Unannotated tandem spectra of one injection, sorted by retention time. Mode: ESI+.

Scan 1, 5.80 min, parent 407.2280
mass: [142.0795, 168.0863, 177.0184, 181.1109, 213.0897, 214.1005, 217.1284, 218.1248, 223.2130, 285.1432, 297.1975, 319.9176, 356.8694, 363.1996, 364.1804, 364.2001, 388.8729, 407.2252]
int: [11, 6, 7, 9, 13, 12, 17, 10, 6, 6, 13, 6, 10, 42, 11, 12, 13, 100]

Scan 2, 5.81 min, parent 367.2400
mass: [77.0490, 78.0440, 79.0598, 91.0596, 92.0613, 93.0733, 103.0580, 105.0745, 107.0910, 115.0575, 117.0759, 119.0520, 123.0473, 129.0760, 133.1024, 145.1066, 154.0878, 167.0909]
int: [23, 10, 19, 100, 11, 34, 57, 25, 10, 15, 15, 46, 10, 21, 13, 43, 10, 16]

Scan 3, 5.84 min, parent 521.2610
mass: [84.0536, 109.1109, 123.1159, 138.0967, 140.0263, 145.0712, 185.1472, 244.1026, 268.2746, 324.2335, 387.8021, 390.0923, 407.2615, 459.1162, 461.2932, 476.3333, 477.3568, 521.2636]
int: [6, 3, 3, 3, 4, 3, 4, 4, 3, 3, 3, 4, 6, 5, 6, 4, 5, 100]

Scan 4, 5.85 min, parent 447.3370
mass: [91.0580, 105.0727, 107.0875, 119.0933, 120.0849, 121.1091, 129.0736, 131.0869, 143.0917, 145.1051, 155.0883, 157.1069, 159.1228, 171.1299, 183.1203, 197.1384, 199.1573, 289.9968]
int: [44, 98, 45, 36, 35, 34, 35, 37, 43, 100, 37, 37, 43, 35, 53, 44, 37, 32]

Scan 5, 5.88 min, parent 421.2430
mass: [120.9678, 132.0841, 142.0931, 146.9872, 147.9857, 152.0732, 171.1216, 187.1009, 189.8893, 221.0619, 263.1484, 267.2176, 285.0861, 321.1559, 346.8180, 347.8300, 348.8449, 406.1617]
int: [17, 10, 4, 100, 5, 4, 8, 5, 11, 26, 5, 5, 4, 26, 9, 5, 5, 6]

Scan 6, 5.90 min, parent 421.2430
mass: [129.0754, 146.9883, 150.0302, 169.0909, 174.0364, 197.0117, 197.1447, 204.0515, 221.0620, 238.0847, 280.2617, 294.2473, 302.1494, 321.1515, 322.1596, 388.1348, 406.3389, 421.2454]
int: [11, 100, 8, 14, 8, 7, 6, 12, 68, 10, 7, 33, 6, 63, 11, 7, 6, 6]

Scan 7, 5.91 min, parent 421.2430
mass: [95.0885, 105.0736, 123.1182, 129.0754, 131.0850, 146.1093, 146.9866, 149.0282, 183.0836, 197.1364, 203.0525, 221.0611, 228.2435, 241.1858, 268.2415, 321.1508, 322.1567, 421.2454]
int: [6, 11, 6, 6, 7, 8, 100, 37, 6, 11, 34, 29, 9, 13, 10, 20, 6, 12]

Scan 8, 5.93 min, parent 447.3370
mass: [91.0587, 93.0742, 95.0890, 105.0717, 107.0892, 119.0832, 133.1060, 143.0845, 144.0939, 145.1096, 147.1144, 157.1012, 159.1233, 161.1390, 169.1065, 183.1220, 185.1364, 197.1365]
int: [33, 52, 41, 96, 74, 75, 60, 32, 37, 96, 100, 47, 55, 49, 44, 39, 43, 60]

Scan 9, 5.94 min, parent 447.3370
mass: [79.0575, 93.0742, 96.0915, 105.0732, 107.0898, 109.1085, 119.0909, 131.0899, 133.1079, 145.1055, 156.0931, 157.1100, 169.1065, 171.1256, 173.1365, 181.1097, 183.1214, 211.1597]
int: [40, 36, 31, 80, 81, 29, 66, 100, 56, 86, 25, 45, 37, 38, 41, 25, 52, 29]

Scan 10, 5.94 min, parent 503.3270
mass: [91.0605, 125.0291, 137.0727, 147.0488, 159.1258, 177.0414, 184.1385, 206.1057, 227.2052, 268.1444, 287.8510, 297.1595, 334.6923, 361.2238, 441.2864, 461.2855, 491.4486, 503.3268]
int: [7, 8, 100, 18, 8, 8, 12, 9, 13, 8, 7, 16, 8, 10, 8, 8, 26, 20]

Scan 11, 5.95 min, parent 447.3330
mass: [91.0592, 93.0747, 95.0872, 105.0743, 107.0893, 119.0879, 131.0911, 143.0914, 144.0987, 145.1098, 147.1197, 156.0942, 157.1034, 169.1086, 181.1034, 185.1361, 197.1345, 237.1726]
int: [61, 100, 69, 94, 39, 37, 82, 44, 41, 78, 44, 44, 37, 31, 68, 98, 54, 68]

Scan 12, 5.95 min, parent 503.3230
mass: [83.0866, 137.0730, 152.0387, 153.0679, 157.1093, 161.1316, 195.0034, 206.0373, 248.1115, 254.1125, 268.1633, 328.1910, 362.2882, 401.9981, 461.2591, 461.3219, 486.3505, 503.3178]
int: [16, 100, 6, 6, 11, 8, 6, 11, 14, 6, 6, 6, 7, 7, 8, 16, 18, 54]

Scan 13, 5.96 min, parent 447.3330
mass: [79.0580, 91.0556, 93.0745, 95.0905, 105.0720, 107.0893, 119.0914, 133.1045, 142.0816, 143.0888, 144.0967, 145.1065, 157.1032, 159.1230, 171.1233, 181.1083, 183.1207, 185.1363]
int: [52, 84, 48, 51, 96, 100, 46, 44, 49, 90, 50, 86, 83, 59, 37, 44, 71, 44]

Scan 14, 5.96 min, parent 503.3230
mass: [80.0523, 85.0684, 137.0746, 147.0534, 157.0994, 211.1224, 245.0868, 251.9253, 292.1860, 296.0392, 407.8014, 408.7821, 427.7804, 461.2738, 479.3537, 485.3108, 487.3204, 503.3213]
int: [11, 14, 100, 33, 51, 18, 11, 12, 11, 13, 16, 11, 13, 19, 13, 25, 13, 50]

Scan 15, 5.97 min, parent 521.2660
mass: [119.0889, 145.1082, 154.1697, 166.0910, 195.1214, 199.1777, 201.1294, 210.1349, 221.1412, 272.1863, 278.2193, 391.8035, 392.2769, 427.8060, 429.8196, 441.2803, 491.2584, 521.2620]
int: [8, 7, 6, 5, 5, 8, 4, 5, 4, 4, 5, 5, 8, 8, 4, 13, 10, 100]

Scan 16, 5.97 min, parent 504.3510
mass: [72.0864, 84.0461, 125.0214, 132.0826, 137.0753, 145.1023, 181.0805, 188.2224, 201.1288, 206.1078, 247.0568, 248.1072, 342.8515, 355.2264, 379.1800, 390.2682, 459.3116, 504.3545]
int: [7, 8, 13, 6, 51, 6, 6, 8, 11, 5, 5, 11, 7, 8, 5, 7, 5, 100]

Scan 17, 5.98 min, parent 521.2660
mass: [95.0876, 97.1044, 130.0593, 131.0614, 137.1368, 142.0833, 152.0605, 171.0832, 223.1563, 224.1601, 246.0566, 326.1820, 362.1597, 369.8108, 447.3215, 483.3155, 502.3057, 521.2598]
int: [7, 6, 7, 6, 8, 8, 7, 10, 12, 9, 6, 17, 6, 6, 7, 9, 7, 100]

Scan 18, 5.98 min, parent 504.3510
mass: [86.1012, 97.1042, 109.1116, 117.0748, 137.0719, 157.1122, 216.1489, 238.9839, 265.1615, 265.9939, 268.1554, 389.2723, 390.2735, 444.3042, 455.1797, 486.3279, 486.3683, 504.3538]
int: [6, 5, 7, 6, 71, 5, 6, 6, 5, 7, 7, 5, 9, 5, 5, 7, 5, 100]

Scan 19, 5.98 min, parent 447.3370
mass: [91.0584, 93.0740, 105.0745, 107.0924, 109.1049, 115.0585, 119.0899, 128.0655, 129.0765, 131.0943, 145.1076, 147.1249, 157.1078, 169.1049, 171.1199, 196.1259, 197.1388, 211.1538]
int: [52, 77, 73, 54, 39, 42, 100, 54, 64, 76, 77, 44, 50, 62, 56, 42, 73, 44]

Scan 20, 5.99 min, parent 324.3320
mass: [67.0586, 93.0746, 99.1193, 107.0891, 169.9754, 183.0807, 192.8798, 198.9306, 207.8828, 208.7690, 209.8773, 210.0265, 219.8836, 227.8908, 228.8863, 241.2158, 245.9063, 267.8816]
int: [4, 3, 13, 8, 4, 4, 5, 4, 8, 8, 100, 5, 9, 25, 7, 3, 10, 4]

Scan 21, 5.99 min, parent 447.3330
mass: [79.0579, 91.0576, 93.0728, 105.0749, 117.0736, 130.0818, 131.0904, 133.1077, 143.0921, 145.1065, 157.1056, 159.1234, 169.1093, 170.1097, 171.1245, 183.1199, 195.1221, 211.1523]
int: [37, 69, 71, 93, 59, 49, 100, 49, 84, 86, 29, 50, 32, 42, 57, 65, 41, 34]

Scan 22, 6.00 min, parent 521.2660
mass: [84.0486, 95.0910, 114.0956, 123.9887, 132.1060, 135.9912, 136.0690, 147.0833, 152.1109, 233.1405, 254.2587, 324.2126, 325.2168, 379.2558, 411.2385, 435.2890, 477.2780, 521.2622]
int: [7, 9, 7, 15, 7, 18, 12, 7, 10, 18, 7, 8, 8, 24, 10, 9, 7, 100]

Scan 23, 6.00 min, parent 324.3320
mass: [105.0743, 128.0783, 144.0934, 152.0925, 181.1065, 186.2209, 196.0036, 205.9124, 207.8923, 209.8797, 214.1413, 220.1866, 226.8914, 227.8915, 239.1923, 251.0360, 268.9049, 324.3311]
int: [7, 7, 7, 10, 7, 8, 6, 11, 25, 100, 7, 10, 8, 51, 9, 10, 8, 7]

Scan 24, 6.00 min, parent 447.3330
mass: [81.0726, 95.0910, 105.0731, 107.0892, 119.0914, 129.0759, 131.0900, 133.1061, 145.1083, 159.1198, 166.0877, 171.1239, 183.1233, 185.1384, 195.1198, 198.1389, 199.1484, 249.1726]
int: [41, 22, 100, 33, 61, 30, 56, 36, 62, 25, 20, 36, 21, 48, 29, 21, 21, 33]

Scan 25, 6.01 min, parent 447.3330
mass: [91.0568, 95.0912, 105.0738, 106.0781, 107.0915, 115.0545, 119.0898, 131.0910, 133.1091, 143.0925, 145.1031, 155.0894, 157.1087, 159.1225, 171.1206, 185.1407, 195.1227, 210.1441]
int: [100, 48, 65, 35, 47, 34, 57, 96, 49, 45, 65, 52, 59, 35, 48, 63, 48, 34]

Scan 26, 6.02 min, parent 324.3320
mass: [91.0544, 97.0355, 105.0749, 134.1023, 142.0805, 145.1018, 154.0808, 157.0964, 162.0588, 168.9711, 183.1263, 198.9419, 209.8799, 225.9025, 226.9234, 227.8936, 245.9121, 269.0061]
int: [29, 5, 15, 5, 6, 6, 5, 5, 5, 5, 5, 5, 100, 5, 5, 29, 20, 5]

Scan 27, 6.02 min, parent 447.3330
mass: [91.0598, 93.0733, 95.0922, 105.0736, 107.0900, 119.0915, 131.0923, 132.0976, 133.1057, 143.0885, 145.1054, 147.1220, 157.1053, 159.1211, 171.1224, 195.1273, 209.1330, 211.1506]
int: [56, 57, 39, 73, 51, 100, 81, 51, 55, 50, 97, 61, 50, 54, 58, 40, 44, 37]

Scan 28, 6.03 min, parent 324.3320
mass: [108.0919, 115.0586, 158.1218, 159.1211, 171.1343, 189.0846, 192.8805, 208.8774, 209.8801, 223.9004, 225.8888, 227.8894, 229.8876, 245.8909, 245.9101, 246.1719, 263.9075, 264.1116]
int: [5, 10, 5, 15, 6, 5, 8, 7, 100, 4, 5, 54, 6, 13, 9, 5, 5, 8]

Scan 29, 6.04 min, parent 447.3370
mass: [91.0582, 93.0727, 95.0886, 105.0727, 107.0895, 119.0894, 131.0849, 133.1062, 143.0905, 145.1054, 156.0929, 159.1239, 171.1220, 173.1450, 183.1117, 195.1235, 197.1434, 209.1385]
int: [56, 94, 52, 74, 63, 100, 71, 85, 66, 98, 32, 51, 56, 41, 38, 69, 37, 41]

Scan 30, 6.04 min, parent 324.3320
mass: [109.1045, 116.0639, 168.0958, 183.0898, 192.8695, 202.1226, 207.8853, 207.9226, 209.8795, 212.8498, 225.8954, 227.8893, 227.9472, 228.0896, 241.8948, 245.9048, 249.2739, 253.0888]
int: [4, 6, 5, 6, 8, 4, 34, 3, 100, 4, 4, 44, 9, 4, 4, 18, 4, 3]

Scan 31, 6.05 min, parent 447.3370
mass: [91.0593, 93.0735, 95.0903, 105.0744, 107.0914, 129.0750, 131.0904, 133.1049, 143.0916, 145.1069, 157.1086, 159.1240, 167.0912, 181.1072, 183.1246, 185.1367, 195.1266, 237.1647]
int: [51, 79, 48, 82, 66, 39, 66, 44, 87, 100, 49, 69, 42, 49, 62, 72, 49, 42]

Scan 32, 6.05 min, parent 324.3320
mass: [82.0723, 91.0596, 93.0768, 103.0575, 131.0944, 142.0826, 146.0638, 171.1190, 174.8676, 207.8797, 207.8901, 209.8817, 217.9742, 219.0675, 227.8921, 245.9017, 245.9176, 324.3296]
int: [4, 4, 12, 4, 4, 4, 4, 11, 4, 6, 5, 100, 6, 4, 32, 12, 8, 6]

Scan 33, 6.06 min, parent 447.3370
mass: [91.0584, 93.0730, 95.0871, 105.0726, 107.0892, 119.0879, 121.1071, 129.0751, 131.0865, 133.1048, 143.0915, 145.1058, 147.1205, 155.0922, 157.1082, 159.1227, 171.1222, 195.1183]
int: [45, 40, 37, 79, 53, 49, 31, 28, 49, 30, 31, 100, 38, 33, 31, 38, 59, 39]

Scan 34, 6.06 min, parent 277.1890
mass: [57.0729, 123.0468, 131.0896, 132.9077, 133.1025, 133.9167, 147.0922, 149.9116, 150.9225, 151.9265, 159.0849, 159.1242, 167.9232, 179.1120, 201.0534, 217.1662, 235.1772, 236.1751]
int: [9, 14, 17, 12, 12, 41, 10, 37, 9, 14, 18, 11, 16, 68, 9, 16, 100, 15]

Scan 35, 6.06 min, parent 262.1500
mass: [117.0757, 119.0881, 131.0515, 145.0706, 146.0645, 146.1010, 186.0991, 187.1047, 188.1096, 192.0049, 202.1270, 203.1372, 204.1419, 232.1000, 246.1204, 247.1268, 248.1313, 262.1540]
int: [3, 3, 4, 3, 5, 6, 14, 17, 6, 4, 6, 25, 6, 8, 100, 34, 3, 26]

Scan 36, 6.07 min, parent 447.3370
mass: [91.0587, 93.0726, 95.0903, 105.0753, 107.0924, 119.0915, 121.1079, 129.0735, 131.0903, 133.1070, 143.0878, 145.1059, 146.1003, 147.1231, 155.0916, 159.1196, 173.1386, 211.1586]
int: [95, 59, 82, 47, 66, 59, 63, 37, 79, 50, 58, 100, 42, 37, 48, 92, 46, 45]

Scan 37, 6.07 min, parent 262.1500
mass: [91.0589, 115.0587, 131.0780, 146.1014, 160.0858, 173.0911, 186.0966, 187.1048, 188.1137, 203.1374, 204.1380, 206.0834, 232.1049, 233.1031, 246.1204, 247.1263, 248.1304, 262.1521]
int: [7, 3, 3, 5, 3, 5, 11, 14, 6, 12, 3, 4, 10, 3, 100, 37, 4, 31]

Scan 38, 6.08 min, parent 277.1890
mass: [116.0659, 123.0508, 132.9098, 133.9158, 142.0829, 145.0718, 146.0985, 149.9136, 150.9185, 159.0829, 167.9237, 179.1128, 180.1126, 201.0497, 217.1664, 219.1472, 235.1750, 236.1750]
int: [5, 6, 7, 13, 5, 5, 5, 12, 9, 7, 8, 100, 12, 5, 5, 16, 89, 10]

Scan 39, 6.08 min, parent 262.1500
mass: [145.0677, 146.0629, 146.1027, 160.1212, 162.1043, 173.0847, 186.0951, 187.1032, 188.1143, 202.1305, 203.1369, 204.1400, 205.0723, 206.0903, 232.1069, 246.1205, 247.1245, 262.1516]
int: [3, 4, 6, 3, 3, 3, 15, 25, 5, 5, 18, 3, 3, 5, 11, 100, 37, 41]

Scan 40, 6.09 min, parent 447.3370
mass: [81.0701, 91.0589, 93.0747, 105.0746, 117.0742, 119.0894, 131.0906, 133.1091, 143.0921, 145.1074, 147.1229, 156.0956, 157.1058, 171.1222, 183.1250, 185.1385, 195.1161, 197.1344]
int: [48, 55, 87, 78, 62, 44, 49, 54, 100, 94, 50, 38, 54, 73, 92, 63, 62, 53]

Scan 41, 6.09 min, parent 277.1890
mass: [91.0573, 123.0511, 129.0757, 132.9105, 133.1060, 133.9166, 135.0874, 147.0781, 149.9101, 151.9278, 159.0843, 163.0830, 179.1124, 217.1632, 219.1448, 220.1508, 235.1768, 236.1849]
int: [23, 6, 8, 16, 8, 17, 6, 6, 16, 10, 5, 9, 100, 7, 19, 5, 100, 13]

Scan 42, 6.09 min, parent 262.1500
mass: [143.0800, 145.0903, 146.0975, 172.0823, 186.0979, 187.1054, 188.1111, 202.1346, 203.1242, 203.1376, 204.1389, 206.0985, 232.1031, 246.1203, 247.1259, 248.1292, 248.8859, 262.1527]
int: [2, 2, 3, 4, 13, 15, 5, 5, 4, 14, 6, 8, 8, 100, 24, 3, 3, 19]

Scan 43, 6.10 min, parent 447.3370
mass: [91.0590, 93.0735, 105.0734, 119.0912, 121.1067, 131.0882, 133.1093, 143.0881, 145.1052, 147.1216, 155.0876, 157.1089, 159.1240, 169.1087, 171.1225, 181.1068, 183.1203, 195.1208]
int: [42, 50, 98, 57, 41, 49, 43, 49, 100, 42, 47, 37, 42, 45, 32, 45, 38, 43]

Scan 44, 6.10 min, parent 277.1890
mass: [107.0553, 123.0491, 132.9061, 133.1093, 133.9149, 144.0965, 147.0895, 149.9091, 150.9138, 151.9233, 163.0780, 173.1003, 179.1121, 180.1171, 217.1603, 219.1457, 235.1753, 236.1772]
int: [8, 11, 6, 8, 11, 5, 5, 6, 5, 5, 5, 6, 100, 11, 17, 13, 89, 13]

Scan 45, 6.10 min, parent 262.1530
mass: [144.0884, 145.0943, 146.0697, 146.1022, 172.0824, 173.0900, 186.0968, 187.1059, 188.1125, 202.1291, 203.1367, 204.1485, 205.0799, 232.1038, 233.1049, 246.1198, 247.1243, 262.1524]
int: [3, 5, 2, 3, 4, 5, 16, 18, 4, 5, 17, 2, 4, 14, 3, 100, 23, 37]

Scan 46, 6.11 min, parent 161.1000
mass: [77.0413, 79.0584, 91.0574, 103.0589, 104.0575, 105.0754, 107.0435, 115.0563, 116.0632, 117.0717, 121.0692, 122.0708, 127.0596, 128.0645, 131.0553, 144.0583, 145.0707, 146.0741]
int: [67, 18, 40, 42, 10, 78, 13, 49, 16, 14, 49, 8, 59, 29, 100, 12, 60, 27]

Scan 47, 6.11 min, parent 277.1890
mass: [79.0584, 91.0578, 117.0699, 123.0472, 131.0909, 132.9080, 133.9205, 143.0918, 149.9112, 150.9187, 159.1237, 179.1127, 180.1108, 201.0564, 217.1639, 219.1455, 235.1767, 236.1804]
int: [9, 12, 13, 9, 13, 12, 14, 9, 22, 19, 10, 100, 10, 10, 27, 9, 94, 19]

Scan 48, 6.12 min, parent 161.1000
mass: [77.0425, 78.0499, 79.0597, 91.0589, 103.0620, 105.0671, 105.0763, 115.0578, 116.0652, 117.0759, 121.0710, 127.0593, 128.0625, 131.0548, 132.0618, 133.0652, 145.0696, 146.0884]
int: [50, 15, 23, 45, 39, 18, 71, 80, 15, 37, 57, 47, 100, 80, 26, 11, 89, 12]

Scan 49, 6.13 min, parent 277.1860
mass: [123.0488, 129.0748, 132.9077, 133.9129, 135.0390, 144.0651, 149.1008, 149.9122, 163.0831, 176.1416, 179.1129, 180.1127, 202.0577, 216.9407, 217.1653, 218.9291, 235.1780, 237.1785]
int: [16, 8, 38, 47, 9, 6, 5, 20, 21, 9, 100, 9, 8, 5, 19, 5, 69, 5]

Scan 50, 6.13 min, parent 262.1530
mass: [131.0613, 137.0692, 143.0737, 145.0954, 147.0755, 174.0964, 186.0964, 186.1185, 187.1043, 188.1090, 202.1295, 203.1387, 204.1432, 232.1041, 246.1215, 247.1278, 248.2915, 262.1523]
int: [4, 5, 4, 5, 7, 3, 18, 4, 20, 3, 18, 36, 7, 26, 100, 35, 6, 35]

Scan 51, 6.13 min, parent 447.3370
mass: [91.0586, 93.0751, 105.0749, 107.0901, 117.0751, 119.0906, 133.1066, 135.1212, 143.0899, 145.1062, 147.1204, 157.1061, 159.1233, 169.1078, 171.1244, 173.1363, 195.1270, 209.1374]
int: [37, 51, 53, 64, 37, 67, 49, 32, 41, 100, 37, 42, 45, 35, 38, 32, 32, 33]

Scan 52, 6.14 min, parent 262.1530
mass: [103.0614, 117.0736, 128.0692, 130.0671, 145.0699, 169.1078, 172.0815, 186.0966, 187.1021, 203.1386, 205.0894, 206.0891, 219.0974, 232.0914, 232.1052, 246.1205, 247.1285, 262.1518]
int: [7, 13, 7, 8, 18, 9, 6, 22, 29, 44, 9, 10, 9, 7, 25, 100, 45, 34]

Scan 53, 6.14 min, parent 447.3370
mass: [79.0545, 91.0588, 93.0755, 95.0907, 105.0754, 106.0752, 107.0872, 119.0915, 129.0736, 131.0917, 133.1054, 143.0907, 145.1079, 157.1061, 159.1230, 171.1228, 183.1241, 197.1386]
int: [37, 54, 48, 47, 100, 34, 55, 41, 34, 78, 55, 65, 90, 61, 52, 64, 44, 35]

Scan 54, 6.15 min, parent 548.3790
mass: [137.0731, 138.0774, 192.0856, 229.9120, 266.1347, 290.1223, 308.1318, 308.1868, 309.1313, 314.1545, 322.1455, 391.2731, 406.2983, 407.2340, 451.3225, 512.3331, 521.2601, 548.3790]
int: [25, 3, 3, 4, 5, 8, 6, 2, 3, 3, 12, 3, 10, 3, 5, 6, 2, 100]

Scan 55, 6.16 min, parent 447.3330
mass: [79.0593, 91.0579, 93.0737, 95.0888, 105.0744, 117.0730, 119.0882, 131.0901, 143.0886, 145.1039, 159.1217, 169.1086, 171.1240, 183.1228, 195.1229, 209.1351, 211.1563, 447.3383]
int: [57, 80, 100, 43, 95, 39, 65, 50, 80, 96, 58, 54, 69, 63, 41, 39, 36, 35]

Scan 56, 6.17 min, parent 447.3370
mass: [115.0601, 119.0914, 128.0671, 129.0759, 130.0819, 131.0871, 143.0912, 145.1064, 159.1207, 169.1060, 173.1355, 183.1232, 185.1376, 187.1479, 195.1216, 197.1371, 199.1567, 211.1533]
int: [35, 33, 37, 51, 33, 35, 80, 100, 29, 51, 30, 34, 45, 48, 51, 40, 42, 38]

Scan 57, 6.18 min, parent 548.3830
mass: [105.0160, 132.0559, 137.0738, 192.1489, 197.1300, 248.1052, 290.1146, 292.0917, 308.1302, 322.1338, 379.2212, 407.3109, 434.2914, 473.3139, 489.3493, 505.2600, 539.3569, 548.3812]
int: [2, 3, 46, 2, 2, 3, 2, 2, 15, 7, 2, 4, 1, 2, 2, 2, 3, 100]

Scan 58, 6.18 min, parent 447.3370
mass: [91.0590, 93.0739, 95.0903, 105.0754, 107.0894, 119.0887, 131.0887, 133.1047, 143.0908, 145.1064, 155.0929, 157.1090, 159.1222, 171.1190, 183.1237, 185.1379, 195.1221, 197.1395]
int: [60, 79, 45, 100, 71, 58, 60, 59, 60, 59, 35, 30, 36, 57, 40, 57, 35, 32]

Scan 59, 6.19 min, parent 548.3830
mass: [131.0710, 137.0723, 152.0350, 179.0719, 194.0459, 248.1063, 266.1216, 269.1193, 290.1214, 301.0174, 308.1285, 322.1581, 406.2962, 414.1604, 434.3083, 440.2656, 499.9988, 548.3774]
int: [3, 27, 4, 2, 2, 3, 3, 2, 3, 2, 9, 3, 2, 3, 7, 2, 2, 100]

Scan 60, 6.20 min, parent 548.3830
mass: [105.0068, 116.0200, 137.0737, 148.0097, 160.0600, 209.1377, 246.1474, 248.1146, 263.0453, 290.1289, 294.0819, 304.1390, 308.1213, 322.1461, 341.1848, 419.2705, 512.3651, 548.3843]
int: [3, 3, 18, 4, 4, 3, 3, 5, 4, 4, 3, 7, 7, 12, 6, 4, 3, 100]

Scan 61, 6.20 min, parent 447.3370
mass: [91.0589, 93.0731, 95.0877, 105.0743, 107.0892, 119.0891, 131.0891, 133.1040, 143.0908, 145.1057, 155.0950, 157.1068, 169.1118, 183.1210, 185.1385, 187.1540, 195.1240, 197.1372]
int: [52, 58, 67, 100, 46, 29, 76, 57, 47, 95, 34, 59, 29, 38, 41, 33, 29, 39]

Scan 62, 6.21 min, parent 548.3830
mass: [111.1215, 116.0208, 137.0719, 138.0773, 157.0665, 189.0411, 199.0785, 245.2108, 248.1127, 280.1408, 299.2587, 304.1314, 306.1179, 322.1459, 378.3379, 434.2969, 458.9474, 548.3807]
int: [4, 4, 26, 9, 4, 10, 4, 5, 4, 4, 4, 11, 4, 15, 5, 4, 8, 100]

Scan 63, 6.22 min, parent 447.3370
mass: [79.0577, 81.0743, 91.0581, 93.0745, 95.0894, 105.0746, 119.0906, 131.0875, 133.1068, 143.0905, 145.1072, 147.1212, 155.0916, 159.1218, 171.1198, 185.1412, 195.1246, 197.1375]
int: [32, 39, 100, 85, 40, 98, 77, 63, 67, 64, 95, 54, 51, 88, 42, 68, 35, 40]

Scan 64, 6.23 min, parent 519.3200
mass: [79.0554, 86.1010, 95.0875, 109.1018, 119.0953, 127.9948, 130.0539, 135.1210, 136.0913, 223.2216, 247.0961, 271.2430, 395.2199, 407.2645, 418.1732, 441.3162, 501.3136, 519.3215]
int: [9, 9, 7, 6, 6, 6, 10, 12, 6, 7, 8, 6, 7, 12, 6, 6, 37, 100]

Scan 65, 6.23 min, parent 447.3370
mass: [91.0583, 93.0724, 95.0888, 105.0747, 106.0767, 107.0870, 119.0895, 131.0913, 143.0904, 145.1048, 155.0910, 157.1045, 169.1057, 171.1225, 181.1042, 183.1215, 185.1386, 197.1397]
int: [66, 67, 37, 81, 39, 89, 78, 51, 40, 100, 39, 60, 44, 40, 43, 91, 45, 44]

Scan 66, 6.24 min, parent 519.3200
mass: [84.0468, 86.1030, 124.1149, 137.0667, 161.0941, 169.1132, 250.9521, 253.1693, 264.1138, 278.1531, 379.1432, 379.3032, 393.0980, 395.2405, 423.8183, 439.9805, 441.3489, 519.3235]
int: [5, 11, 4, 15, 11, 5, 5, 6, 4, 4, 5, 9, 5, 10, 6, 11, 5, 100]

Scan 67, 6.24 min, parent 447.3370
mass: [91.0578, 93.0745, 105.0743, 109.1068, 119.0890, 131.0897, 133.1059, 143.0892, 145.1062, 147.1211, 157.1048, 159.1228, 169.1074, 171.1223, 173.1372, 183.1194, 185.1409, 211.1572]
int: [32, 46, 100, 26, 45, 43, 33, 56, 81, 32, 25, 26, 45, 26, 30, 34, 24, 27]

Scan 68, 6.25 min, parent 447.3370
mass: [91.0588, 93.0739, 95.0895, 105.0742, 107.0878, 119.0889, 121.1065, 129.0745, 131.0894, 133.1053, 145.1053, 157.1052, 159.1200, 169.1063, 173.1378, 183.1236, 185.1375, 197.1411]
int: [45, 62, 33, 72, 28, 49, 40, 40, 47, 31, 100, 45, 51, 44, 33, 33, 37, 31]

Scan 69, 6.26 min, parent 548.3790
mass: [106.0493, 114.0435, 115.0273, 116.0155, 137.0732, 146.0293, 157.0637, 183.0805, 189.0417, 199.0778, 217.0869, 231.0506, 266.1208, 290.1271, 407.3045, 421.2641, 434.2976, 548.3789]
int: [9, 4, 5, 5, 44, 4, 21, 13, 19, 6, 6, 51, 5, 4, 4, 8, 9, 100]

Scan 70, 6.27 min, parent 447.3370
mass: [91.0601, 93.0729, 95.0880, 105.0757, 107.0890, 119.0909, 121.1068, 131.0902, 133.1079, 143.0906, 145.1057, 147.1235, 159.1218, 169.1053, 171.1192, 173.1378, 183.1196, 197.1385]
int: [48, 100, 53, 73, 62, 90, 50, 71, 51, 56, 88, 33, 43, 44, 50, 34, 51, 32]

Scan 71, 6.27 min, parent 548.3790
mass: [76.0244, 116.0145, 129.0693, 137.0743, 143.0513, 148.0087, 157.0662, 160.0630, 189.0401, 199.0825, 213.0452, 231.0519, 248.1180, 308.1410, 323.1481, 434.2902, 473.3078, 548.3770]
int: [5, 4, 5, 30, 5, 13, 15, 4, 10, 12, 5, 31, 7, 5, 4, 7, 4, 100]

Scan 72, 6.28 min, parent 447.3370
mass: [81.0745, 91.0584, 93.0741, 95.0880, 105.0743, 107.0877, 119.0902, 131.0888, 133.1075, 143.0898, 145.1049, 147.1212, 155.0903, 157.1065, 159.1210, 171.1204, 183.1205, 185.1375]
int: [28, 56, 60, 35, 76, 30, 45, 43, 36, 31, 100, 27, 28, 34, 48, 37, 30, 24]

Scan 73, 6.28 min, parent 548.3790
mass: [100.0477, 132.0538, 137.0753, 145.1036, 157.0672, 189.0302, 189.0405, 191.1066, 199.0753, 231.0492, 232.0506, 238.9714, 248.1030, 379.2607, 388.2935, 406.3210, 512.3630, 548.3854]
int: [6, 6, 34, 5, 16, 10, 26, 9, 11, 28, 16, 4, 7, 17, 6, 11, 7, 100]

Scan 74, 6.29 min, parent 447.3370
mass: [79.0581, 81.0716, 91.0586, 93.0744, 95.0895, 105.0743, 107.0911, 119.0907, 131.0894, 133.1064, 145.1065, 147.1209, 157.1062, 169.1065, 183.1245, 185.1397, 195.1256, 197.1396]
int: [37, 54, 64, 70, 54, 100, 51, 62, 69, 48, 63, 37, 47, 31, 68, 47, 37, 49]
